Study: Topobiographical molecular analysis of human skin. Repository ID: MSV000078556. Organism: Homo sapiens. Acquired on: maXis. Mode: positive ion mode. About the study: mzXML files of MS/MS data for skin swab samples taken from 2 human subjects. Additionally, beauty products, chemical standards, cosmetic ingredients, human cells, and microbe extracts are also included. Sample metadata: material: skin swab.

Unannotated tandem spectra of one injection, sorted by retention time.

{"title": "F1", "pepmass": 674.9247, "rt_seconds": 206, "mz_array": [181.0487,199.0637,343.1024,344.1124,663.8918,664.3909,666.3676,672.4088,672.9099,673.4075], "intensity_array": [33,20,28,18,25,18,28,100,60,45]}

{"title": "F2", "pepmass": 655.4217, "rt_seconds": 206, "mz_array": [133.0838,143.0847,151.0393,181.0476,199.0984,263.8179,313.1653,351.2278,541.3110,653.3781], "intensity_array": [100,37,61,35,42,39,59,35,38,53]}

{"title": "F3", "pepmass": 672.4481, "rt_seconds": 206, "mz_array": [133.0852,181.0495,182.0505,305.1633,343.1020,393.2070,482.2625,663.8846,664.3887,666.3666], "intensity_array": [100,99,52,71,44,45,36,75,56,61]}

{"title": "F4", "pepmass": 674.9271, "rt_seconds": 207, "mz_array": [133.0840,335.1809,337.1006,365.1399,393.2130,655.8839,663.8936,672.4104,672.9142,673.4115], "intensity_array": [62,36,37,100,58,44,59,96,66,36]}

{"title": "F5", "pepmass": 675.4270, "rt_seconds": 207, "mz_array": [125.0627,133.0856,337.1005,365.1357,525.2939,663.8828,664.8890,672.4136,672.9135,673.4113], "intensity_array": [32,48,42,79,32,36,36,72,100,55]}

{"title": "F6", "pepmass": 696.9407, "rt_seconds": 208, "mz_array": [133.0851,351.2172,481.2596,679.3641,685.9151,688.3843,688.8845,694.4244,694.9229,695.4259], "intensity_array": [18,25,19,18,31,18,20,100,69,38]}

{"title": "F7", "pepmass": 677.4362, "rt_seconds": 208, "mz_array": [137.0661,181.0480,282.1250,311.1067,337.1055,337.1974,365.1385,366.1361,621.4328,674.8847], "intensity_array": [28,74,30,30,66,39,100,47,28,81]}

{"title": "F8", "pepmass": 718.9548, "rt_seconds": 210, "mz_array": [181.0501,199.1004,305.1621,331.1703,393.2107,707.9222,708.4290,716.4394,716.9402,717.4382], "intensity_array": [21,14,13,10,13,20,17,100,66,44]}

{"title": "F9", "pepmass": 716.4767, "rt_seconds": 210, "mz_array": [133.0866,181.0506,221.1365,344.1051,373.1810,437.2313,481.2643,525.2913,707.9278,708.4243], "intensity_array": [100,40,47,35,36,40,36,81,50,45]}

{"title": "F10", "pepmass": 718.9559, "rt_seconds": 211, "mz_array": [134.0897,181.0496,343.1014,393.2007,481.2663,707.9224,710.4078,716.4307,716.9344,717.4372], "intensity_array": [16,63,36,14,37,16,13,100,59,30]}

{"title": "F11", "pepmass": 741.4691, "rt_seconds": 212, "mz_array": [133.0863,177.1137,283.1744,481.2502,525.2844,729.9303,738.4531,738.9493,739.4510,739.9501], "intensity_array": [37,37,25,41,28,24,100,53,59,49]}

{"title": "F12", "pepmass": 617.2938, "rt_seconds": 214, "mz_array": [153.0555,161.0932,199.1172,263.1630,319.0518,357.2112,419.2517,437.2633,465.1260,583.2670], "intensity_array": [77,74,74,100,74,82,85,82,97,79]}

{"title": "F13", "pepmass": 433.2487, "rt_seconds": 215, "mz_array": [131.0491,187.1109,189.1293,213.1275,307.1697,308.1711,349.1795,350.1753,361.1798,362.1807], "intensity_array": [36,28,15,14,100,27,46,24,34,13]}

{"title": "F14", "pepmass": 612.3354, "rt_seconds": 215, "mz_array": [97.0303,107.0485,283.1689,284.1685,301.1819,307.1680,308.1761,349.1806,361.1743,409.2005], "intensity_array": [20,79,100,29,22,36,19,18,18,20]}

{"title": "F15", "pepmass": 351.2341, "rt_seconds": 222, "mz_array": [103.0570,105.0712,138.0664,165.1329,199.1453,227.1550,268.8831,279.1973,317.2185,349.1971], "intensity_array": [40,34,33,39,33,36,36,34,54,100]}

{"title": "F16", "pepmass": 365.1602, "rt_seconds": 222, "mz_array": [117.0920,129.0901,149.1381,155.0395,157.0810,163.0776,217.1457,225.1109,265.1406,363.1712], "intensity_array": [100,77,71,74,71,77,71,68,68,97]}

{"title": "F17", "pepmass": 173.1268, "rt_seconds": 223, "mz_array": [95.0863,99.0420,109.1009,119.0842,127.1132,130.9648,137.0960,138.0976,155.1062,156.1111], "intensity_array": [11,9,25,14,18,8,39,9,100,18]}

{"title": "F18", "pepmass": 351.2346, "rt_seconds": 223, "mz_array": [103.0528,154.0113,165.0865,166.0949,167.1419,219.1364,245.1095,315.1855,349.1910,349.2968], "intensity_array": [48,52,50,50,55,52,50,48,100,48]}

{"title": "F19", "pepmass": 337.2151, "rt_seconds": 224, "mz_array": [113.0422,115.0550,155.1030,167.0366,187.0904,255.0536,276.9957,297.1500,319.2328,335.1848], "intensity_array": [62,51,51,45,51,47,43,43,49,100]}

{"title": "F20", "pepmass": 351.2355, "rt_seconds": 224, "mz_array": [109.0682,153.0924,179.1294,187.1113,191.1497,194.0024,195.0923,249.0942,349.1595,349.1997], "intensity_array": [17,17,19,18,20,18,17,18,38,100]}

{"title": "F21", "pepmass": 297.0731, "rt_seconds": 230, "mz_array": [109.0777,127.1112,181.1237,202.9877,209.1174,210.1203,239.2363,257.2497,258.2517,279.2006], "intensity_array": [37,26,31,24,46,31,51,100,25,23]}

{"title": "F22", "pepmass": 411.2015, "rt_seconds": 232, "mz_array": [94.0397,105.0342,143.1181,217.0832,218.0868,235.0955,249.1383,287.0513,311.1207,313.1314], "intensity_array": [3,3,3,100,17,4,3,3,4,3]}

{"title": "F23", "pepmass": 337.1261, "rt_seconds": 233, "mz_array": [175.9612,212.1475,219.0013,239.9761,257.9833,297.0618,300.8873,308.0369,335.1839,335.2150], "intensity_array": [38,31,32,33,31,53,31,39,96,100]}

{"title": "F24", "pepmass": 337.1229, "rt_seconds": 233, "mz_array": [110.0648,135.0809,175.1104,233.1450,257.1952,297.0594,297.0920,301.2046,335.1798,335.2199], "intensity_array": [33,33,36,33,46,41,38,35,100,59]}

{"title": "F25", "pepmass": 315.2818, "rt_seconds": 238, "mz_array": [95.0876,105.0305,147.1062,149.0605,153.0900,175.1156,176.9647,177.0943,212.1993,213.2016], "intensity_array": [6,5,5,20,5,5,4,4,100,11]}

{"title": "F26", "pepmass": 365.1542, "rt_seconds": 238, "mz_array": [157.0711,167.0713,177.0838,179.0443,205.0266,218.0871,267.1710,301.1459,338.1254,339.1169], "intensity_array": [92,83,96,83,100,79,83,87,83,87]}

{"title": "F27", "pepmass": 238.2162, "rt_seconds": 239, "mz_array": [105.0345,106.0387,110.1043,126.9822,160.9922,161.1032,163.0747,164.0793,189.0663,216.1068], "intensity_array": [75,51,29,28,30,25,100,27,30,34]}

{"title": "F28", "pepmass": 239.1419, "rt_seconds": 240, "mz_array": [99.0420,104.8957,105.0333,106.0371,123.0438,149.0968,162.1876,163.0755,164.0788,237.1076], "intensity_array": [1,1,52,9,2,2,1,100,12,1]}

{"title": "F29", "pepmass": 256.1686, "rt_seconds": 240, "mz_array": [105.0330,135.0531,163.0758,164.0796,165.0869,187.1684,201.1901,209.0659,215.1356,239.1227], "intensity_array": [25,3,100,14,3,3,3,3,3,4]}

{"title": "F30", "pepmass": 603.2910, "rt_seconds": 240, "mz_array": [137.0963,183.1161,238.2083,251.1033,261.1069,265.1470,365.1352,366.1372,404.1449,446.0709], "intensity_array": [9,9,10,9,16,9,100,26,9,9]}

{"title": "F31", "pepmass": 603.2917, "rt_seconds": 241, "mz_array": [201.1225,261.0226,261.1091,267.0605,361.7157,365.1356,366.1423,369.2336,385.1165,507.3003], "intensity_array": [8,8,34,7,7,100,29,9,8,9]}

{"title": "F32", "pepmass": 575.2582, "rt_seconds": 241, "mz_array": [160.9922,209.0918,241.0907,260.9680,261.1098,262.1150,337.1044,338.1086,339.1074,358.0783], "intensity_array": [13,9,8,8,37,12,100,20,8,9]}

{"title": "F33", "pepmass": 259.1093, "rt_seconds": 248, "mz_array": [109.1011,129.0923,141.0491,143.9994,167.1398,183.0972,188.1680,223.1330,245.1095,257.2440], "intensity_array": [60,55,52,55,55,67,57,52,52,100]}

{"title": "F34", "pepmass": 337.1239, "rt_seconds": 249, "mz_array": [121.0358,149.0531,209.1320,211.1032,259.1724,275.9774,303.2332,319.1902,321.1753,335.2013], "intensity_array": [59,75,66,66,59,59,66,72,72,100]}

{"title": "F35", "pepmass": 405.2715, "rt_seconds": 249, "mz_array": [125.0954,171.1022,189.1107,217.1424,227.1289,245.1374,369.2243,387.2377,388.2421,389.2528], "intensity_array": [8,6,8,22,13,35,21,100,23,5]}

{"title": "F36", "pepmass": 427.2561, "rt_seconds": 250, "mz_array": [109.0990,123.1182,127.1121,165.0919,181.0503,227.0379,295.1860,319.2008,425.2171,425.2470], "intensity_array": [36,40,58,38,42,45,44,40,100,47]}

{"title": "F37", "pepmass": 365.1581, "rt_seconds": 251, "mz_array": [164.0794,173.1217,184.1021,207.1300,271.1764,272.9932,324.9238,329.1845,336.0920,337.2155], "intensity_array": [67,70,77,100,67,90,70,73,70,73]}

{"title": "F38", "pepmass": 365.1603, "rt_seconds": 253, "mz_array": [123.0388,156.1007,165.0894,177.0916,200.9673,243.0966,289.1709,312.2486,333.1626,363.2128], "intensity_array": [28,35,32,32,34,63,30,31,30,100]}

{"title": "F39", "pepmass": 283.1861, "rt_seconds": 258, "mz_array": [106.0779,107.0493,108.0534,119.0536,125.0983,133.0649,147.0824,189.1265,201.1901,243.2280], "intensity_array": [5,100,11,5,7,9,8,32,5,6]}

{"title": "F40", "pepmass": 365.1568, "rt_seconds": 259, "mz_array": [135.0831,136.0855,149.0239,151.0379,167.0721,168.1381,216.0863,300.1529,348.2535,363.1844], "intensity_array": [56,47,53,47,49,47,60,49,49,100]}

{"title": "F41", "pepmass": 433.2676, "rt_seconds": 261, "mz_array": [171.0985,227.1273,228.1320,245.1400,246.1388,397.2249,415.2334,416.2387,417.2373,431.3135], "intensity_array": [12,66,25,65,17,40,100,42,14,12]}

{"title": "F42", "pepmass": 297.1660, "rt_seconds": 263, "mz_array": [107.0500,108.0516,117.0888,133.0631,215.2017,239.2342,257.2441,258.2528,275.2571,277.2124], "intensity_array": [100,21,10,26,10,38,59,12,14,13]}

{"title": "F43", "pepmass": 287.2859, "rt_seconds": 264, "mz_array": [99.0440,105.1034,113.0591,201.0801,226.2165,227.2219,228.2318,270.2390,271.2502,285.2770], "intensity_array": [8,8,8,9,100,24,9,13,14,18]}

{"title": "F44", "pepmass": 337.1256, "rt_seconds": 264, "mz_array": [110.9738,111.0451,115.9759,139.0492,171.1445,250.9363,277.1776,291.1115,321.1967,335.1837], "intensity_array": [83,96,96,87,87,91,87,91,100,91]}

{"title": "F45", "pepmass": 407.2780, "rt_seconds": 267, "mz_array": [93.0443,121.0399,139.0491,217.1163,233.1874,332.2143,345.1901,347.1895,389.2530,405.2147], "intensity_array": [24,100,73,23,20,23,25,20,20,25]}

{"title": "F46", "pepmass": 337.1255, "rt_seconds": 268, "mz_array": [150.1084,189.1183,200.0497,219.1100,235.1283,261.1221,277.1380,294.9197,303.1986,335.1806], "intensity_array": [51,54,66,49,49,61,51,56,51,100]}

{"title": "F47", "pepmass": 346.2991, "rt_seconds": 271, "mz_array": [110.1085,131.0878,146.0801,151.1039,155.0865,226.2165,227.2188,293.1164,300.2770,309.1474], "intensity_array": [2,3,3,2,3,100,15,2,2,2]}

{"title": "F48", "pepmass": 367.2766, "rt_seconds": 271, "mz_array": [93.0686,133.1009,143.0943,193.1173,211.1697,272.9539,285.2827,365.1366,365.1856,365.2901], "intensity_array": [5,5,5,5,6,5,6,100,14,6]}

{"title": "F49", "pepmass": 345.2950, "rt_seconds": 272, "mz_array": [105.0330,146.0801,163.0759,164.0790,169.0883,226.2166,227.2192,275.1954,291.2100,311.2169], "intensity_array": [12,5,23,3,3,100,22,3,4,3]}

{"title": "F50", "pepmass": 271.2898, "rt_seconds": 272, "mz_array": [137.0934,199.1481,226.9603,229.2303,240.2322,241.2349,254.2485,255.2576,269.2549], "intensity_array": [8,9,8,10,100,20,20,14,8]}

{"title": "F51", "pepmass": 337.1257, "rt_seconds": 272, "mz_array": [131.0719,165.1253,172.1344,187.1114,207.9865,257.2621,335.1824,335.2137,335.2980], "intensity_array": [58,44,42,40,50,40,100,38,58]}

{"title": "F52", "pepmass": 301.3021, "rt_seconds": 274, "mz_array": [100.0716,125.0962,161.1311,196.0349,197.1443,240.2323,241.2360,242.2391,254.2506,299.0587], "intensity_array": [1,1,1,1,2,100,16,2,2,1]}

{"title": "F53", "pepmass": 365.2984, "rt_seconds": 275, "mz_array": [93.0705,126.0531,197.0411,240.2298,262.2126,263.2254,264.2123,275.1988,307.2703,345.2009], "intensity_array": [24,78,23,29,100,29,26,38,100,26]}

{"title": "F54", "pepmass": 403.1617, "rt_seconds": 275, "mz_array": [165.0538,269.0386,284.0600,287.0575,321.2112,329.0584,330.0756,357.0617,367.2617,373.0946], "intensity_array": [48,46,51,62,44,100,46,61,59,56]}

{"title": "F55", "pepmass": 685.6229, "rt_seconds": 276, "mz_array": [183.1750,190.1245,240.2324,241.2336,285.8440,343.2950,344.2985,365.2719,366.2729,661.6244], "intensity_array": [8,5,100,13,5,87,26,13,5,6]}

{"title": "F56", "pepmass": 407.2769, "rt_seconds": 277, "mz_array": [97.0401,97.0675,113.0601,121.0405,139.0485,163.0700,225.0533,241.0645,248.1194,405.2316], "intensity_array": [23,25,24,100,36,25,24,23,24,31]}

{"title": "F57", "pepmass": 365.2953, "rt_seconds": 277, "mz_array": [133.0665,157.1234,173.1290,203.1804,221.1158,238.0304,262.2155,285.9582,303.2160,305.1683], "intensity_array": [84,97,78,72,88,75,100,66,72,75]}

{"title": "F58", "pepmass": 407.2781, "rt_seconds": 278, "mz_array": [107.0837,121.0411,134.0776,139.0488,140.0522,147.0815,157.0985,206.0842,251.2037,259.0830], "intensity_array": [19,56,19,100,46,20,22,22,19,28]}

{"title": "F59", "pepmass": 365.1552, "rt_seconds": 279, "mz_array": [105.0383,122.0463,210.0273,229.0918,249.1508,292.2968,321.2183,338.1364,349.2178,350.1039], "intensity_array": [73,67,64,79,67,82,100,91,82,67]}

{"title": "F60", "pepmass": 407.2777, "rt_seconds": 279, "mz_array": [105.0571,121.0420,129.0133,139.0491,327.7973,368.1648,404.1366,405.1509,405.2197,405.2560], "intensity_array": [24,81,25,100,30,25,50,29,57,35]}

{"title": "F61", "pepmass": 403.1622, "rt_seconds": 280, "mz_array": [163.0717,175.0728,183.0269,211.0259,258.0537,259.0578,301.0766,357.0617,373.0943,388.1176], "intensity_array": [48,35,100,36,37,75,57,46,100,44]}

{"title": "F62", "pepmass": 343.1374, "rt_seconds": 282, "mz_array": [105.0354,133.0661,153.0162,163.0753,181.0094,240.2304,241.2356,256.0714,285.0760,313.0672], "intensity_array": [44,23,29,73,15,100,15,20,17,26]}

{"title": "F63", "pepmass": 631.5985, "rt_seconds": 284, "mz_array": [133.0843,250.2537,262.2475,278.2503,280.2621,281.2657,298.2732,299.2738,316.2846,317.2869], "intensity_array": [10,7,7,7,30,12,14,11,100,28]}

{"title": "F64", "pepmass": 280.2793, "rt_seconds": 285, "mz_array": [106.0636,151.1551,215.0208,241.1167,247.1328,248.2382,250.2517,250.8921,278.1740,278.2500], "intensity_array": [30,34,31,42,40,35,100,30,40,51]}

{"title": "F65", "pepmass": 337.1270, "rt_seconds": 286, "mz_array": [125.0983,177.0802,180.0725,191.1056,210.1078,247.1056,299.2064,334.3246,335.1839,335.2169], "intensity_array": [72,41,72,69,69,62,66,53,81,100]}

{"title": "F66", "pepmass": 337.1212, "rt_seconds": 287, "mz_array": [105.0709,112.0846,177.1261,181.0531,225.0683,298.1723,317.2185,317.3000,323.1774,335.2209], "intensity_array": [47,47,49,47,47,49,47,47,49,100]}

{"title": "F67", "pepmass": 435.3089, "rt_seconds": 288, "mz_array": [109.1011,121.0387,139.0500,279.1640,302.0677,332.0766,341.0820,368.2218,390.2181,433.2577], "intensity_array": [30,35,100,35,30,30,32,34,37,89]}

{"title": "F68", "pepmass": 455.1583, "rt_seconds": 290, "mz_array": [103.0543,105.0321,133.0985,156.0733,210.0414,234.0533,277.1477,307.9737,438.1697,440.1015], "intensity_array": [43,47,55,47,47,42,47,40,53,100]}

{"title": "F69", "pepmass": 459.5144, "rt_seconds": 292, "mz_array": [187.1521,221.0832,230.2476,231.2495,232.2489,279.9850,317.0767,397.1797,457.1255,457.3740], "intensity_array": [9,7,100,19,8,8,8,8,11,9]}

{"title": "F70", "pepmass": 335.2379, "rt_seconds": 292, "mz_array": [149.0560,184.0751,185.0285,211.2043,225.0473,252.1061,259.0476,279.7189,316.2816,317.2869], "intensity_array": [44,24,24,26,24,29,24,26,100,71]}

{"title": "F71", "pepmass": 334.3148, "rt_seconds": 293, "mz_array": [91.0522,105.0329,137.0985,149.0592,229.1277,270.2813,280.2701,298.2724,316.2835,332.3141], "intensity_array": [11,26,13,76,13,16,20,17,100,50]}

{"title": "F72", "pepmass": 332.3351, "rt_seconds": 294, "mz_array": [98.9806,109.1114,111.0838,114.1037,133.0688,149.0592,150.0634,176.9858,277.6976,308.9026], "intensity_array": [17,9,8,8,9,100,15,8,9,9]}

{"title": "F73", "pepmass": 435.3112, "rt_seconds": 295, "mz_array": [109.0990,121.0396,139.0501,149.0652,154.0088,221.1452,278.0820,344.1953,415.1986,417.2632], "intensity_array": [54,66,100,49,54,49,49,51,56,80]}

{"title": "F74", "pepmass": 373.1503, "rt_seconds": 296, "mz_array": [183.0307,211.0259,214.0627,228.0453,254.0480,271.0575,283.0596,297.0768,299.0579,343.0803], "intensity_array": [100,73,49,38,40,46,46,71,38,86]}

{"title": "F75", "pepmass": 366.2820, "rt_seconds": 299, "mz_array": [128.9862,210.1050,243.1185,259.0983,278.1750,298.1998,307.1372,348.2498,349.2570,364.7546], "intensity_array": [34,33,33,30,37,31,33,100,31,31]}

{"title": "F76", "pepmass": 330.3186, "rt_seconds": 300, "mz_array": [149.0587,211.2034,228.2349,264.2661,276.2715,294.2792,295.2809,296.2838,312.2871,313.2820], "intensity_array": [36,17,12,33,11,100,26,11,19,11]}

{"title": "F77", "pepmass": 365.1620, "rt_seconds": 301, "mz_array": [124.9894,139.1431,181.1146,210.1136,281.1207,287.2001,293.1743,303.1606,348.2518,349.2581], "intensity_array": [13,12,12,12,12,13,12,12,100,31]}

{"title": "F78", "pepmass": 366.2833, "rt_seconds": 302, "mz_array": [130.0451,140.9831,166.0745,185.9926,244.1022,277.1679,325.7094,348.2531,349.2564,364.3257], "intensity_array": [12,12,12,14,15,12,12,100,24,13]}

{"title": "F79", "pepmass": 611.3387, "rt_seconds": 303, "mz_array": [97.1008,103.0429,133.0849,243.1403,243.1620,267.0952,325.1734,351.2022,385.2348,403.2184], "intensity_array": [65,89,100,68,68,70,73,68,70,68]}

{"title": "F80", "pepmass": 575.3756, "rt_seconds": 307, "mz_array": [227.1263,369.2258,370.2274,387.2378,388.2351,397.2213,415.2337,416.2341,540.3257,557.3315], "intensity_array": [55,45,20,100,34,21,62,26,22,54]}

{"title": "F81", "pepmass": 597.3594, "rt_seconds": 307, "mz_array": [125.1020,146.0919,179.0707,209.0714,378.0103,408.2195,441.2045,469.8346,529.3920,595.3489], "intensity_array": [38,38,57,75,55,42,43,40,42,100]}

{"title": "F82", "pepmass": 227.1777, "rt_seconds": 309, "mz_array": [93.0685,107.0858,135.1173,149.1325,151.1121,153.1272,154.1310,177.1253,195.1376,209.1532], "intensity_array": [15,18,100,70,36,86,18,39,17,25]}

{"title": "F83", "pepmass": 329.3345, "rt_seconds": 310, "mz_array": [98.9866,149.0599,256.1279,268.2627,269.2677,270.2692,285.1886,285.2713,293.2150,321.1539], "intensity_array": [3,6,3,100,15,3,3,2,2,2]}

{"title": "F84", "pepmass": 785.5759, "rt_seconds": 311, "mz_array": [109.1007,211.2053,268.2637,269.2669,270.2697,371.3276,372.3304,373.3336,437.1935,438.2090], "intensity_array": [2,2,100,15,2,70,20,3,1,1]}

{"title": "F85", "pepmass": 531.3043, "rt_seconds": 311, "mz_array": [119.0855,120.0879,133.0651,235.1453,243.0980,261.1198,263.1272,264.1276,397.1979,411.1761], "intensity_array": [100,14,16,5,7,5,27,5,8,5]}

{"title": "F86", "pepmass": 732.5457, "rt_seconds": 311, "mz_array": [264.2703,282.2773,300.2898,316.3198,317.3225,318.3005,319.3007,320.3033,321.2002,437.1976], "intensity_array": [6,6,7,28,9,100,15,7,6,14]}

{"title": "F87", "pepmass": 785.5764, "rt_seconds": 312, "mz_array": [119.0894,211.2070,268.2635,269.2660,270.2699,371.3268,372.3293,373.3321], "intensity_array": [1,2,100,16,2,90,22,4]}

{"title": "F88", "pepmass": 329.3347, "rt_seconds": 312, "mz_array": [149.0593,177.1603,202.1867,253.0919,268.2616,268.8860,269.2644,286.2797,291.1859,295.2309], "intensity_array": [13,7,6,6,100,6,12,8,7,6]}

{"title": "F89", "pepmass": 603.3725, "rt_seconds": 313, "mz_array": [125.0954,227.1287,397.2219,398.2246,415.2318,416.2343,567.3135,568.3218,585.3279,586.3226], "intensity_array": [11,52,54,9,100,29,38,11,39,22]}

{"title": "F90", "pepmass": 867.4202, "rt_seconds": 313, "mz_array": [199.1226,224.1265,244.1858,350.1369,438.1959,451.2630,453.1675,454.1710,454.3415,455.1702], "intensity_array": [5,5,6,5,6,5,100,19,6,23]}

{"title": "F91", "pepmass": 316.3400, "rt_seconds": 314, "mz_array": [105.0335,106.0847,149.0591,164.9591,182.0227,243.2082,245.1593,263.0984,280.2978,300.2895], "intensity_array": [47,24,100,14,13,16,13,17,15,16]}

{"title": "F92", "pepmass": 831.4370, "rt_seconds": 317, "mz_array": [149.0992,201.1027,385.0627,417.1853,418.1917,419.2352,437.1917,439.1859,630.5319,693.3171], "intensity_array": [7,6,6,100,28,7,16,6,6,6]}

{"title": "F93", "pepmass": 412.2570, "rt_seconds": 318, "mz_array": [107.0862,115.0550,119.0849,135.0793,177.0890,187.0433,221.1482,350.3044,377.1978,379.2454], "intensity_array": [5,5,100,20,18,5,5,6,7,7]}

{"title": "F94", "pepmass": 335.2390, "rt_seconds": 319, "mz_array": [97.0048,111.0765,122.9242,133.0871,138.8360,149.0581,150.0609,245.1904,294.2372,318.2141], "intensity_array": [65,54,57,57,54,100,84,57,54,62]}

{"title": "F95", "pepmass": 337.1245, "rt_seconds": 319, "mz_array": [141.9881,181.1521,196.0571,208.0753,249.1507,291.1760,318.2320,335.2195,335.2870], "intensity_array": [31,33,38,30,33,30,31,100,41]}

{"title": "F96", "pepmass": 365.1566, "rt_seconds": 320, "mz_array": [107.0899,163.0750,164.0769,175.1234,203.1038,269.1928,293.1096,323.1166,329.2819,363.2183], "intensity_array": [91,91,87,83,83,87,96,83,83,100]}

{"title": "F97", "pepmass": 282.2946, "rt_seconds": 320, "mz_array": [103.0783,109.1032,134.0959,149.1017,187.1684,252.2672,253.1047,264.2679,266.1807,275.0832], "intensity_array": [54,65,46,54,46,100,52,50,43,44]}

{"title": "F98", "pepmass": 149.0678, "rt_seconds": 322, "mz_array": [104.0057,105.0334,106.0359,130.9672], "intensity_array": [8,100,7,7]}

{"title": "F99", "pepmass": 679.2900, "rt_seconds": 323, "mz_array": [149.0594,168.0944,227.1310,232.1897,285.1769,337.1042,338.1076,362.3253,365.1360,366.1384], "intensity_array": [15,5,7,5,6,43,15,7,100,24]}

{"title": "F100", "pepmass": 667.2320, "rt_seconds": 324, "mz_array": [99.0856,105.0280,105.0647,129.9974,149.0608,320.0753,353.0770,354.0819,355.0785,462.7129], "intensity_array": [6,7,6,6,15,6,100,25,12,6]}

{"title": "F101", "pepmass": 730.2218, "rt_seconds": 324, "mz_array": [105.0341,149.0594,179.0077,197.0110,249.0377,267.0554,312.0409,416.0657,434.0769,435.0788], "intensity_array": [16,18,12,13,13,12,13,61,100,29]}

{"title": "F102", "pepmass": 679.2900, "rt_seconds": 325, "mz_array": [125.0627,227.1308,337.1044,338.1115,347.0152,365.1355,366.1411,367.1484,368.2012,485.7923], "intensity_array": [8,13,74,21,10,100,36,8,8,9]}

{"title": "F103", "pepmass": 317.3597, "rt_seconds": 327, "mz_array": [105.0332,106.0395,141.1640,141.9572,149.0591,150.0626,217.1896,245.2239,263.2352,284.0651], "intensity_array": [18,4,4,8,100,11,3,5,3,3]}

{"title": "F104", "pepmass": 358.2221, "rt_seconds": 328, "mz_array": [105.0321,106.0382,115.0571,149.0701,163.0738,164.0762,205.0493,264.0991,288.1543,304.7446], "intensity_array": [34,11,11,11,100,11,10,9,9,9]}

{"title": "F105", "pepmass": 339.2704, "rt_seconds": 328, "mz_array": [121.0708,128.0621,159.9676,163.0759,213.0854,253.1142,256.0898,320.2106,337.1043,337.2322], "intensity_array": [3,3,3,5,4,5,4,3,100,3]}

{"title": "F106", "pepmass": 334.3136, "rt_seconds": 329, "mz_array": [105.0343,106.0370,139.1501,149.0593,150.0645,229.1121,263.2512,282.2467,284.2994,332.3175], "intensity_array": [22,10,6,100,12,8,6,6,8,21]}

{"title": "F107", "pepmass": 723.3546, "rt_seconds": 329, "mz_array": [109.0616,285.1888,335.2196,337.1045,338.1074,339.1070,339.2609,382.1736,409.1967,410.2039], "intensity_array": [4,5,7,100,18,5,6,5,15,7]}

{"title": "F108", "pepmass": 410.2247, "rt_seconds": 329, "mz_array": [122.0748,135.0461,183.0999,187.1086,197.1526,251.1569,276.1262,327.0992,381.3694,408.1556], "intensity_array": [66,79,69,66,79,76,93,93,69,100]}

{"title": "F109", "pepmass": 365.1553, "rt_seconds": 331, "mz_array": [108.0880,143.0681,205.1575,232.0927,242.1429,311.1887,324.1477,324.1753,359.1301,363.2083], "intensity_array": [82,76,62,62,62,74,100,62,71,74]}

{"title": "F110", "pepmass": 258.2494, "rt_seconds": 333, "mz_array": [94.0743,103.0771,117.0877,123.0785,163.0739,187.0814,203.1831,240.2325,241.2178,256.2648], "intensity_array": [47,43,43,45,63,51,43,100,78,63]}

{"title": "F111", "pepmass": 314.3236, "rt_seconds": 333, "mz_array": [105.0302,149.0246,149.0592,150.0646,223.0616,279.2303,295.2270,296.2954,296.3349,297.2989], "intensity_array": [11,13,100,11,11,10,14,20,11,10]}

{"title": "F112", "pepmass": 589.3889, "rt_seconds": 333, "mz_array": [120.9527,125.0988,191.1029,289.1430,299.1858,391.1415,460.2357,475.2329,570.3297,587.3779], "intensity_array": [11,14,7,100,7,7,7,8,10,11]}

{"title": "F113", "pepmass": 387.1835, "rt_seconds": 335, "mz_array": [136.9209,159.0776,305.1096,323.1199,324.1226,341.1304,342.1328,359.1406,360.1435,377.1525], "intensity_array": [6,12,31,36,7,100,19,41,7,10]}

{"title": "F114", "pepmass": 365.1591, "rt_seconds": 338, "mz_array": [121.0445,130.9990,140.9877,191.1083,213.0894,243.0941,245.2432,263.1725,331.2183,363.1564], "intensity_array": [3,2,2,2,2,2,2,2,2,100]}

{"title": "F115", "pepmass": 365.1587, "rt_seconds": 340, "mz_array": [130.0768,167.1805,209.1263,221.9296,250.2189,264.1928,327.7001,335.0796,346.2419,363.1537], "intensity_array": [13,15,12,14,12,12,14,16,12,100]}

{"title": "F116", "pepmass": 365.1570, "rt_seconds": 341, "mz_array": [103.0448,207.1357,209.1176,218.1193,243.0936,281.2206,282.0881,297.0918,319.1441,350.2375], "intensity_array": [78,70,85,74,100,89,74,74,74,74]}

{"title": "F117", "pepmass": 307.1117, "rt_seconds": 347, "mz_array": [153.0925,163.0755,165.0920,171.1001,183.0757,193.1548,245.1811,263.2036,265.1631,291.1960], "intensity_array": [14,66,17,17,13,13,17,18,16,100]}

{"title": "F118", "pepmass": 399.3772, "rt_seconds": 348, "mz_array": [145.0917,235.1862,241.1817,296.2953,297.2990,298.3130,329.1976,366.3053,383.1808,397.2321], "intensity_array": [2,3,2,100,22,2,3,2,3,3]}
